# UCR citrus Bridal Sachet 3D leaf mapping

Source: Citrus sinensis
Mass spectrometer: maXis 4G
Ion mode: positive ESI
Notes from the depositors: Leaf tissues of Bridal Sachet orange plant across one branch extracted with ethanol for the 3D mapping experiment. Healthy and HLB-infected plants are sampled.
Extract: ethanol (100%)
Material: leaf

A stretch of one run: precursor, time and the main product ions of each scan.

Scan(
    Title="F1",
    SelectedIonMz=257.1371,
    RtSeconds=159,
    mz_values=[201.0085,217.0737,219.0101,245.0688,255.1205,257.1352],
    intensity_values=[4,10,8,9,12,100]
)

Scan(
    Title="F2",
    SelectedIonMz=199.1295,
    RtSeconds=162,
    mz_values=[93.0646,102.0508,116.9535,123.1130,128.9522,141.0956,158.9611,199.1297],
    intensity_values=[8,15,12,5,9,8,15,100]
)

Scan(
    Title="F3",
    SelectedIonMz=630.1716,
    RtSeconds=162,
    mz_values=[129.0542,153.0173,177.0552,263.0519,301.0694,303.0861,304.0912,331.1013,359.0534,395.0751,431.1270,449.1460,465.1407,476.1119,483.1147,611.1956,627.2719,630.1722],
    intensity_values=[41,31,23,11,21,100,12,12,13,12,13,40,27,56,12,36,12,66]
)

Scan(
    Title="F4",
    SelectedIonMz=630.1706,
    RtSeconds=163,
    mz_values=[85.0295,129.0538,147.0638,153.0158,177.0621,301.0740,303.0855,304.0893,325.0642,331.1006,377.0546,395.0683,449.1422,465.1324,466.1389,476.1138,611.1960,630.1705],
    intensity_values=[17,18,10,17,16,14,100,16,8,8,16,9,28,24,9,29,20,67]
)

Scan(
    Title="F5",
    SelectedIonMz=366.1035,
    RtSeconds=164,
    mz_values=[124.9899,153.0193,177.0550,179.0327,219.0224,237.0277,259.0500,261.0800,263.0535,301.0685,303.0851,325.0756,326.0762,334.0803,335.0743,342.0723,343.0866,359.0433],
    intensity_values=[11,41,26,9,21,17,15,9,9,25,43,48,10,52,16,13,100,14]
)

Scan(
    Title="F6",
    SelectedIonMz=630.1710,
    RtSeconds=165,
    mz_values=[85.0293,129.0551,153.0156,177.0519,301.0719,303.0851,304.0942,331.0988,359.0465,377.0470,395.0653,431.1378,449.1507,465.1376,475.1125,476.1148,611.2050,630.1731],
    intensity_values=[10,10,14,11,11,100,14,11,9,11,8,11,16,28,10,39,7,56]
)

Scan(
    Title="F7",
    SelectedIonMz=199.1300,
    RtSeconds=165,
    mz_values=[98.9778,119.0898,123.0818],
    intensity_values=[71,100,86]
)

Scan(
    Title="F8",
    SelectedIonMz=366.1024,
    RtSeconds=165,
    mz_values=[153.0181,161.0123,177.0551,179.0256,208.0586,219.0249,255.0278,258.0552,301.0098,303.0838,309.0091,313.0739,325.0766,326.0813,333.0777,334.0809,342.0797,343.0830],
    intensity_values=[45,12,26,14,13,36,19,15,12,36,14,14,100,15,24,98,30,85]
)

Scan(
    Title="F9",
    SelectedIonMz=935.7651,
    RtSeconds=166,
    mz_values=[153.0186,177.0538,301.0681,303.0854,304.0893,359.0491,377.0540,395.0704,419.0650,449.1535,465.1353,476.1169,611.2155,630.1703,630.6697,667.1506,668.1565,686.1829],
    intensity_values=[14,14,18,100,19,17,23,35,12,12,29,26,11,16,18,34,14,13]
)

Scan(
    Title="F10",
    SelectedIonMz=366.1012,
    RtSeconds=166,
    mz_values=[153.0181,154.0204,177.0505,219.0157,237.0244,251.0241,253.0092,261.0577,291.0373,301.0688,303.0861,325.0747,326.0808,334.0830,343.0875,344.0179,359.0380,363.0412],
    intensity_values=[100,16,62,16,20,27,13,13,29,38,99,99,48,81,61,18,19,16]
)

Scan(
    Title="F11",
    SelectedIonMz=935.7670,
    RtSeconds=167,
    mz_values=[85.0284,153.0177,177.0534,219.0223,286.0453,301.0720,303.0868,304.0916,359.0471,377.0574,378.0559,395.0590,449.1496,465.1320,630.1728,630.6744,667.1552,668.1612],
    intensity_values=[12,17,18,12,12,12,100,24,16,20,13,25,17,20,48,18,26,16]
)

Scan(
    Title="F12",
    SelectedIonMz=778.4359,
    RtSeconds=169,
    mz_values=[139.0885,143.1204,185.0485,212.1001,212.1241,213.1304,237.1334,244.1118,334.1780,351.2103,356.1154,406.1742,536.2739,679.3928,703.2903,718.2543,750.4264,778.4363],
    intensity_values=[7,6,6,8,6,6,17,6,6,9,7,6,6,7,7,6,11,100]
)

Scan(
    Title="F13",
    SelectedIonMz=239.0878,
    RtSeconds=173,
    mz_values=[123.0784,123.1156,150.9686,152.0384,158.9994,178.9992,181.0803,185.0051,190.1249,191.0202,195.8666,204.0098,219.0190,221.1750,222.0294,225.8390,229.0217,239.0877],
    intensity_values=[2,3,2,2,4,9,2,3,4,2,5,3,2,3,2,2,3,100]
)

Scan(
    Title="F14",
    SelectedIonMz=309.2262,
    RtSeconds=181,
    mz_values=[115.0742,117.0899,145.0565,149.1087,173.1154,175.1333,177.0626,193.1438,212.9902,221.0719,243.1555,246.0669,279.1130,287.1814,287.7926,292.1923,303.1044,303.1984],
    intensity_values=[13,100,10,10,12,35,27,16,11,12,11,22,11,19,15,13,14,14]
)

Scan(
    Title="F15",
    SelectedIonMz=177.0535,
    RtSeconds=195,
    mz_values=[105.0714,117.0299,117.0475,142.9981,145.0234,146.0414,149.0585,177.0518],
    intensity_values=[10,5,21,8,12,8,18,100]
)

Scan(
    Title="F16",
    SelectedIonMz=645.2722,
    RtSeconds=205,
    mz_values=[161.1213,177.0567,225.1092,259.0533,269.0547,283.1901,293.0836,308.1311,331.0868,347.0857,351.1231,358.1169,378.2945,484.2263,541.0424,642.2530,643.2037,645.2719],
    intensity_values=[10,21,14,14,11,12,13,12,13,9,16,13,12,17,11,10,12,100]
)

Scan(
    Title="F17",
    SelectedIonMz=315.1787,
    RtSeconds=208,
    mz_values=[93.0692,105.0332,110.9662,152.9850,161.1524,177.0540,185.1030,220.1791,238.9092,254.9942,277.1369,278.0739,290.0183,292.1617,292.1978,306.1318,313.1717,315.1797],
    intensity_values=[4,8,4,3,3,19,4,4,5,4,4,3,3,5,5,5,6,100]
)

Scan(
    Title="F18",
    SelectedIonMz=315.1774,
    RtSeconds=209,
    mz_values=[90.0159,105.0329,129.0190,133.0883,167.1105,177.0572,193.1352,223.0642,231.9715,241.1275,256.9685,261.1442,287.0888,290.1284,297.0399,313.1601,313.1935,315.1789],
    intensity_values=[3,8,4,3,4,9,3,4,4,4,3,4,3,3,3,12,11,100]
)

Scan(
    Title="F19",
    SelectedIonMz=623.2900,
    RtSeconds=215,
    mz_values=[79.0584,121.0981,127.0861,133.1023,137.0650,147.1112,189.1258,207.1455,253.0237,281.1708,282.1800,287.9414,299.1884,341.1397,349.0432,379.2970,541.0394,621.2802],
    intensity_values=[24,16,14,16,17,22,14,20,15,100,43,18,80,17,21,15,14,13]
)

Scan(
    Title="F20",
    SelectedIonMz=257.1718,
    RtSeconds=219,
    mz_values=[151.0765,163.0334,205.0136,234.9537,235.9369,235.9998,246.0141,257.1719],
    intensity_values=[7,4,7,5,5,8,7,100]
)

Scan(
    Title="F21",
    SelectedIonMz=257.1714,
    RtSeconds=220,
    mz_values=[149.9655,243.0560,244.0717,257.1713],
    intensity_values=[9,22,9,100]
)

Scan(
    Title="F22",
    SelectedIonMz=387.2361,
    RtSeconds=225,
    mz_values=[109.0282,145.0290,149.0954,174.0548,177.0478,190.1310,197.9802,257.0108,266.9987,269.0732,298.0859,367.8575,377.0869,381.1414,383.0278,385.2062,387.2359],
    intensity_values=[3,3,2,2,3,3,3,3,3,3,3,5,3,5,2,5,100]
)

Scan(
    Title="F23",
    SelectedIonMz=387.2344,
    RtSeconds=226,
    mz_values=[177.0511,197.0035,217.0061,269.1173,269.1756,282.9130,287.0987,288.0613,307.1443,361.0609,366.0930,372.2556,385.2239,387.2370],
    intensity_values=[12,7,5,5,9,6,7,4,8,6,7,4,5,100]
)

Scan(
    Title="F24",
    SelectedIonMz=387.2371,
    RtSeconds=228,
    mz_values=[141.9968,159.1254,177.0544,177.1652,178.0562,219.1683,249.1844,265.0347,317.0685,329.0754,329.1212,339.0312,346.0448,357.1072,361.1009,378.1547,385.2184,387.2384],
    intensity_values=[11,10,21,9,5,5,5,6,9,12,5,10,8,8,5,9,5,100]
)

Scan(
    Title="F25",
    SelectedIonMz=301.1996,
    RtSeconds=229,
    mz_values=[97.0659,123.1172,154.9192,158.9976,177.0060,183.0689,186.9376,202.1691,217.1159,227.1293,238.9857,252.9017,254.1427,260.9202,299.1392,301.2017],
    intensity_values=[10,7,5,7,8,6,10,11,7,8,11,7,7,9,10,100]
)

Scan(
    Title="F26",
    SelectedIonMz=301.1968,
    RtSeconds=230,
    mz_values=[105.0353,125.0826,128.0186,140.9858,167.1073,174.9702,192.0677,240.9575,273.1395,280.0974],
    intensity_values=[36,26,47,32,43,100,34,55,43,49]
)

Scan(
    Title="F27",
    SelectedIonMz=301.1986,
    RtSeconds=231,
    mz_values=[121.0276,144.0958,145.0527,147.1200,219.0048,253.0967,301.1980],
    intensity_values=[5,6,9,7,4,12,100]
)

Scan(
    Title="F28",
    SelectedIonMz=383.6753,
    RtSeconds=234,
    mz_values=[128.0165,130.0641,136.0746,200.0563,239.0933,240.0536,245.0746,284.1392,296.1158,350.6612,360.6817,366.8705,369.1898,369.6761,374.6669,375.1700,376.6778,383.6727],
    intensity_values=[6,6,6,7,6,5,6,5,10,5,7,7,5,15,24,9,8,100]
)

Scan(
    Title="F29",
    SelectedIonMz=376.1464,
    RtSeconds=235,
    mz_values=[130.0664,135.0371,170.0588,211.1346,221.0589,227.0232,248.0722,257.0587,287.1082,292.2749,324.0721,328.1178,330.0522,341.1707,342.0891,345.0588,367.1545,376.1467],
    intensity_values=[28,5,10,8,7,7,5,7,5,7,5,6,5,7,6,12,7,100]
)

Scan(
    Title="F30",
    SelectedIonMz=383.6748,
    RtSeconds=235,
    mz_values=[115.0813,131.0659,147.0264,181.0050,218.0859,246.1292,298.0578,306.1553,314.0995,340.1730,341.0751,342.1490,346.0731,368.6603,369.1867,374.6705,374.6970,383.6743],
    intensity_values=[8,11,8,8,9,12,9,11,9,10,9,12,10,20,10,17,13,100]
)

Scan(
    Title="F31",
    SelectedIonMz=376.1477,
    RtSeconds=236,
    mz_values=[130.0626,131.0711,221.0648,233.0657,244.0755,284.9412,286.9957,294.0788,294.9946,297.0503,304.0861,305.0648,312.1138,337.0584,345.0530,353.1756,374.1601,376.1476],
    intensity_values=[35,6,8,6,8,6,5,7,5,9,6,6,8,6,8,5,5,100]
)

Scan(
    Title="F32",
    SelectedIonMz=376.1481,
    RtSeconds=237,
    mz_values=[130.0641,165.0750,165.1010,201.1616,207.0061,226.0151,243.0948,272.0679,293.1237,308.9214,312.1201,327.9552,331.1327,332.0638,341.1317,349.1610,373.2203,376.1484],
    intensity_values=[7,2,2,2,2,3,2,2,2,2,2,2,3,2,2,2,2,100]
)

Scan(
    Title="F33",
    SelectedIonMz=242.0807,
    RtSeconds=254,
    mz_values=[144.0009,149.0677,155.9746,172.9910,173.0080,174.0809,179.1120,187.0586,218.0831,222.1315,225.1524,227.0518,242.0799],
    intensity_values=[5,10,6,5,7,6,5,6,5,10,9,9,100]
)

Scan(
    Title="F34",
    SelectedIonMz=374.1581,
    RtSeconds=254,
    mz_values=[98.0309,112.9882,125.1029,131.0010,137.0548,150.0302,178.0244,181.0779,191.0698,199.9306,292.9308,293.1386,294.1085,313.1930,318.1209,326.8372,344.0845,366.3512],
    intensity_values=[53,53,60,74,95,56,42,84,100,44,53,65,84,67,60,51,58,49]
)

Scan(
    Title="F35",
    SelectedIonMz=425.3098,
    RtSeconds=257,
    mz_values=[117.0912,167.0647,175.1322,177.1375,194.1089,224.0698,233.1734,265.1574,291.2129,293.1209,338.1128,355.8762,374.1508,374.2288,380.1292,402.1984,423.2424,425.3148],
    intensity_values=[90,5,39,5,5,6,18,6,11,7,8,7,6,10,6,5,9,100]
)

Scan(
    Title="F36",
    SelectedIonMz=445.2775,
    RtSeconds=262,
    mz_values=[135.1193,176.0766,183.1326,234.0726,249.1297,271.1154,271.1943,280.1324,310.1415,331.1341,337.1018,346.0621,363.6665,426.3197,427.1981,443.2258,443.2607,445.2744],
    intensity_values=[6,4,5,5,4,4,4,4,3,6,4,6,5,5,6,5,11,100]
)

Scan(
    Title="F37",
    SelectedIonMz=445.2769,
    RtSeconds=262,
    mz_values=[101.0915,117.0901,151.0338,219.0130,234.1659,311.2207,339.0106,346.0684,349.2401,366.0169,374.6742,388.1197,391.0937,397.1599,419.1071,435.8252,443.2632,445.2771],
    intensity_values=[1,1,1,1,2,2,1,2,1,2,2,1,2,2,2,1,4,100]
)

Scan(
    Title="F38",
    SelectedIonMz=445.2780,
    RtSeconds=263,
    mz_values=[142.0518,145.0250,175.1334,229.9392,269.1037,283.1818,292.9949,313.1994,345.0518,345.9663,355.0655,379.0286,384.1234,443.2597,445.2766],
    intensity_values=[2,3,2,3,1,2,1,2,2,3,1,3,2,3,100]
)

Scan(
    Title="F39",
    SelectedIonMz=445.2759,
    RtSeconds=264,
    mz_values=[96.0220,105.0261,121.0640,147.1139,266.0951,273.1080,297.0362,323.0264,377.9908,379.0612,389.2574,404.1511,428.1385,431.1971,432.1933,443.1687,443.2911,445.2754],
    intensity_values=[3,3,3,2,2,3,3,3,3,3,5,3,4,2,3,3,2,100]
)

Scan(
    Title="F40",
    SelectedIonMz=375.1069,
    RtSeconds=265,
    mz_values=[98.0617,252.0956,271.0509,271.1595,285.0651,290.2050,302.0445,314.0800,325.1216,333.1235,334.1307,343.1843,345.0661,353.0571,360.0886,373.1044,373.2182,375.1102],
    intensity_values=[8,15,9,8,9,8,8,22,53,11,10,11,14,10,41,9,10,100]
)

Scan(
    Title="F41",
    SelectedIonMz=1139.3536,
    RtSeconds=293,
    mz_values=[365.0622,380.0872,395.1105,396.1142,397.1135,767.2322,768.2381,769.2367],
    intensity_values=[6,3,100,18,4,26,10,3]
)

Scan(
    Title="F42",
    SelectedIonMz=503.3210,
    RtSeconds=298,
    mz_values=[95.0888,138.0640,241.1568,267.0923,305.8983,315.0273,320.0409,324.0310,378.0055,395.0068,413.9950,421.1180,425.1136,459.9001,460.9976,482.8854,501.2983,503.3216],
    intensity_values=[3,3,4,4,3,4,3,3,3,3,4,3,3,3,3,3,12,100]
)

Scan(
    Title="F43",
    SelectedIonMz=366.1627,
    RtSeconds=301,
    mz_values=[95.0833,147.0347,186.9813,199.1430,219.0531,259.1297,259.2050,270.9288,277.2097,284.1145,297.1201,321.0459,338.1479,357.1562,357.6581,358.1628,358.1918,366.1638],
    intensity_values=[6,6,5,5,5,5,6,5,9,13,6,11,6,100,41,8,6,16]
)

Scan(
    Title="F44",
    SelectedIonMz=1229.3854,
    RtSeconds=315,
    mz_values=[395.0740,396.0778,410.0986,425.1205,426.1239,427.1253,827.2520,828.2592],
    intensity_values=[20,4,5,100,18,3,23,8]
)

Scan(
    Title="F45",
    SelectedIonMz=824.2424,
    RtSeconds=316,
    mz_values=[395.0735,396.0765,401.0724,410.0967,411.1014,425.1211,426.1247,427.1258,623.1797,623.6875],
    intensity_values=[21,6,6,14,2,100,18,3,5,5]
)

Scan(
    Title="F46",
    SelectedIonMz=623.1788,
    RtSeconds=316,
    mz_values=[169.1176,290.0472,313.0686,320.0263,330.0781,365.1021,378.2570,386.0488,392.0801,401.0714,402.0747,407.0869,409.0743,420.0824,425.0998,425.1208,593.1188,623.1769],
    intensity_values=[9,8,8,10,11,10,11,8,13,64,15,13,13,8,9,9,16,100]
)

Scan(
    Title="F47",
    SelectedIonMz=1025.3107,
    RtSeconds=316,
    mz_values=[373.1046,392.2682,401.0719,402.0782,416.0929,424.1168,425.1061,431.1348,535.0272,601.1418,608.1605,608.6569,609.1581,610.6371,623.1824,623.6873,624.1791,624.6744],
    intensity_values=[9,12,57,26,10,15,16,11,11,9,20,19,11,10,100,94,23,22]
)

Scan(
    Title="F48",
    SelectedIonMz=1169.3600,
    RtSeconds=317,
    mz_values=[364.9595,365.0985,366.1028,367.1065,395.0707,410.1004,425.1220,426.1276,427.1283,767.2355,768.2369,827.2539,828.2430],
    intensity_values=[3,44,8,2,16,3,100,22,4,10,7,7,3]
)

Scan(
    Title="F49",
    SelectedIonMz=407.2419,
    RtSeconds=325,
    mz_values=[177.0169,184.9877,235.0614,241.0716,250.9663,288.0798,295.1483,321.1503,375.0967,376.1692,383.1714,389.1202,397.1858,404.1454,405.1141,405.2238,405.6510,407.2426],
    intensity_values=[1,2,1,1,2,2,2,1,1,1,2,2,1,3,1,3,2,100]
)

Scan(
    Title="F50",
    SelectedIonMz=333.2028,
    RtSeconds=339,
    mz_values=[109.1032,137.0544,149.0595,197.0031,301.0438,301.1794,308.0206,309.9472,315.1905,329.0190,333.2022],
    intensity_values=[10,11,6,5,6,5,5,7,7,9,100]
)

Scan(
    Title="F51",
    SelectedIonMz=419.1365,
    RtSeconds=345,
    mz_values=[165.0458,175.0735,199.0702,202.1083,237.0214,269.9344,297.1199,328.0485,348.1916,361.0885,375.0751,386.1107,389.0807,390.1022,390.1449,404.1102,407.0469,419.1371],
    intensity_values=[7,7,7,6,9,6,7,6,8,8,6,11,40,12,10,18,7,100]
)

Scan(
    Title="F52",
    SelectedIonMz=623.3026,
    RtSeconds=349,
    mz_values=[178.0611,246.9504,255.0675,321.2110,323.0793,323.1468,324.1469,325.1310,339.1902,375.0747,393.9680,519.0798,540.0038,548.9945,561.2153,562.7575,621.4152],
    intensity_values=[2,2,4,2,3,100,9,3,4,4,3,3,3,3,3,4,71]
)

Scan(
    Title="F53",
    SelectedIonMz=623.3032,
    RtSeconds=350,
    mz_values=[253.1362,267.1777,285.8670,309.9496,323.0983,323.1472,324.1544,325.1440,349.4124,487.3152,493.5674,545.5969,576.1739,580.1129,596.7622,620.1120,621.3361,621.4162],
    intensity_values=[3,4,4,3,4,39,6,3,3,3,4,3,3,4,5,3,5,100]
)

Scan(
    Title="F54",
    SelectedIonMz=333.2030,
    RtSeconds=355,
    mz_values=[105.0174,110.9748,119.0865,165.0943,194.0765,203.8848,216.9946,225.0042,260.0488,301.2022,313.1703,314.9426,320.8736,328.8630,329.0906,331.1759,331.2191,333.2006],
    intensity_values=[7,7,9,9,8,7,14,8,7,14,8,6,6,6,6,8,9,100]
)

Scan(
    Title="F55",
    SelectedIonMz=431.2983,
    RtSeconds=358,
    mz_values=[83.0331,230.0741,273.1361,294.8679,332.0786,351.1864,363.8610,367.1873,391.2114,425.9184,429.1818,429.2632,429.2875,431.2994],
    intensity_values=[6,5,3,11,9,5,6,5,4,3,6,4,4,100]
)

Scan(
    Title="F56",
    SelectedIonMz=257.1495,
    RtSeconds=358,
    mz_values=[85.1045,127.0701,154.9442,155.0622,162.0069,169.0111,174.0661,192.9393,200.9827,201.0098,203.0999,217.0269,218.0307,221.0688,227.0351,244.9488,248.3049,257.1497],
    intensity_values=[6,5,6,6,6,6,7,6,9,6,7,7,6,9,7,7,12,100]
)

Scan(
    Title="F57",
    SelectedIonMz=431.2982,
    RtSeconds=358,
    mz_values=[157.0643,198.8581,244.9175,251.0942,255.1597,273.1840,299.1051,346.1001,357.1979,376.7836,431.2997],
    intensity_values=[10,5,7,7,9,7,8,6,8,5,100]
)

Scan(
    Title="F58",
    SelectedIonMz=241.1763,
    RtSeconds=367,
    mz_values=[81.0309,119.0866,131.0280,136.9989,139.0727,140.0799,142.0587,149.1318,153.0877,160.0688,178.0600,183.1328,202.0084,207.0562,212.1305,219.1077,235.0178,241.1785],
    intensity_values=[100,8,10,14,60,9,45,8,35,10,11,29,9,11,15,11,10,46]
)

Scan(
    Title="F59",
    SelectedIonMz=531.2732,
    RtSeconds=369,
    mz_values=[104.0653,113.0596,119.0863,133.0560,135.0787,177.0908,202.0637,237.1591,247.0944,264.1420,370.1966,412.1729,434.1824,437.1615,437.1944,491.1238,529.1304,531.2716],
    intensity_values=[10,12,100,20,32,11,11,11,10,16,10,11,11,11,10,13,14,26]
)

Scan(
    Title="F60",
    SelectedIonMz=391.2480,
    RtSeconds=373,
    mz_values=[241.9774,259.0882,276.1271,298.1029,316.0629,331.0812,331.1918,332.1259,344.0486,349.0238,354.2042,355.1794,358.7758,359.0717,373.0945,374.1031,389.1211,391.2481],
    intensity_values=[13,10,10,11,10,30,15,15,11,11,13,11,11,68,12,18,72,100]
)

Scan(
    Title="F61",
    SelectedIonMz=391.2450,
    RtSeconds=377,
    mz_values=[119.0851,177.1271,183.0454,227.0541,250.1305,302.1087,341.0794,342.0663,347.1862,352.0816,355.0812,359.0832,374.1010,375.1093,378.0910,382.1794,389.1224,391.2460],
    intensity_values=[3,3,4,4,4,3,4,4,4,4,5,7,4,5,4,5,37,100]
)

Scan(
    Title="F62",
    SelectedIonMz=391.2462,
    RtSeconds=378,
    mz_values=[149.0212,167.0550,203.9948,227.1022,233.1188,244.1739,266.0508,270.0649,326.0380,327.0799,328.0543,343.0410,356.0959,359.0800,374.0933,385.7314,389.1252,391.2477],
    intensity_values=[8,9,9,8,11,11,9,8,10,8,9,11,10,28,14,11,45,100]
)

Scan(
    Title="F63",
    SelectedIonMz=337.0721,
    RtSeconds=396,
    mz_values=[83.0492,97.0312,201.9554,205.0052,214.9926,240.0148,255.8691,298.0841,317.2128,335.2106,337.0753],
    intensity_values=[9,9,7,10,9,12,7,7,7,10,100]
)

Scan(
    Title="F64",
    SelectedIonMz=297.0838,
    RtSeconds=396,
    mz_values=[97.1013,99.0834,186.0255,209.0097,223.0427,225.0425,227.0233,229.0011,244.9279,266.9500,266.9981,269.9928,277.2050,278.2176,281.0525,282.0534,283.0266,284.0232],
    intensity_values=[21,26,20,21,24,21,32,33,29,20,100,18,21,16,64,38,83,24]
)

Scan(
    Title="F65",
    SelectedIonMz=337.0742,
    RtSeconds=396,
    mz_values=[132.9606,157.0161,176.0216,195.0362,209.1171,224.0410,265.0659,269.8817,291.0048,301.0555,303.9681,335.1332,335.1955,337.0751],
    intensity_values=[4,4,5,3,6,5,5,4,4,3,5,5,4,100]
)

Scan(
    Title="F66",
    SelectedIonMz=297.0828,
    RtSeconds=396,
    mz_values=[165.1242,207.0342,214.9817,223.0208,225.0437,226.0363,228.9978,240.9779,247.0108,248.9807,265.0223,267.0015,268.0091,269.8260,281.0562,283.0323,284.0334,295.1513],
    intensity_values=[19,46,18,40,57,19,18,17,14,16,58,79,20,13,60,100,43,14]
)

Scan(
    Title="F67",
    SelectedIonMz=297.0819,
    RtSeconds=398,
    mz_values=[105.0348,109.0913,148.9877,203.9270,209.0046,218.9574,248.9877,255.0028,265.0166,267.0070,268.0841,281.0469,283.0272,284.0300,295.1655,295.2197],
    intensity_values=[69,77,41,64,51,46,51,44,77,100,36,95,28,46,56,62]
)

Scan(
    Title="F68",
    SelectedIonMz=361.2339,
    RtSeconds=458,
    mz_values=[158.9931,163.1113,172.0605,180.8983,190.9284,239.9661,243.9656,264.2429,290.0735,314.1335,331.1521,335.9082,357.7458,359.1089,361.2322],
    intensity_values=[4,5,12,5,6,4,11,6,6,5,6,10,3,7,100]
)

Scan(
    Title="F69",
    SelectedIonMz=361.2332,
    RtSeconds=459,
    mz_values=[124.1193,125.0293,266.9176,291.1559,320.2649,340.1266,340.1839,342.9817,343.2709,347.2605,358.8261,359.1006,361.2360],
    intensity_values=[6,7,8,3,5,6,4,5,4,8,4,4,100]
)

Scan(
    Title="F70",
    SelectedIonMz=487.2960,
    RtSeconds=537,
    mz_values=[148.9957,231.9970,263.0457,264.0525,276.0475,281.0608,319.1105,320.1010,365.9152,375.1667,375.2227,376.1811,402.1665,425.8896,431.2365,432.2413,434.9091,465.7547],
    intensity_values=[13,14,100,20,16,15,32,14,12,93,13,18,14,12,76,13,19,13]
)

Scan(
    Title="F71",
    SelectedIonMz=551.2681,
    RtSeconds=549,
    mz_values=[405.2176,407.2240,408.2273,419.1848,421.2326,422.2419,435.2087,444.1678,447.2198,461.1983,521.2526,522.2609,523.2628,533.2482,534.2566,549.2492,549.3644,551.2636],
    intensity_values=[4,4,3,6,6,3,4,3,4,5,9,4,4,5,3,61,4,100]
)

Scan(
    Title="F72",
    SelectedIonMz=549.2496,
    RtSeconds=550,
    mz_values=[375.1638,405.2046,418.2038,419.2262,420.2276,421.2361,433.1976,434.1952,434.2467,449.2022,462.2061,487.3069,493.2538,494.2650,518.2242,521.1783,521.2535,549.2507],
    intensity_values=[4,5,3,4,7,5,7,3,3,3,4,3,4,3,3,3,13,100]
)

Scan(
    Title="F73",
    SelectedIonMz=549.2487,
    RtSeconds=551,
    mz_values=[233.1124,331.0356,393.2128,405.2121,433.2047,434.2016,448.2195,449.2376,475.1973,493.2610,494.2562,521.2474,522.2587,522.3762,523.2666,532.2324,533.2606,549.2488],
    intensity_values=[3,2,3,2,5,3,3,3,5,6,4,11,7,3,3,3,4,100]
)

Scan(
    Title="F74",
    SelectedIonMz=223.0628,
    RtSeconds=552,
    mz_values=[93.0681,151.1005,163.0868,177.0176,179.1196,181.0058,182.0848,186.9987,194.0407,198.9653,203.8053,207.0307,209.0180,210.9378,212.1441,213.0682,221.1502,223.0642],
    intensity_values=[13,16,11,26,19,15,11,16,19,14,27,14,19,23,29,12,42,100]
)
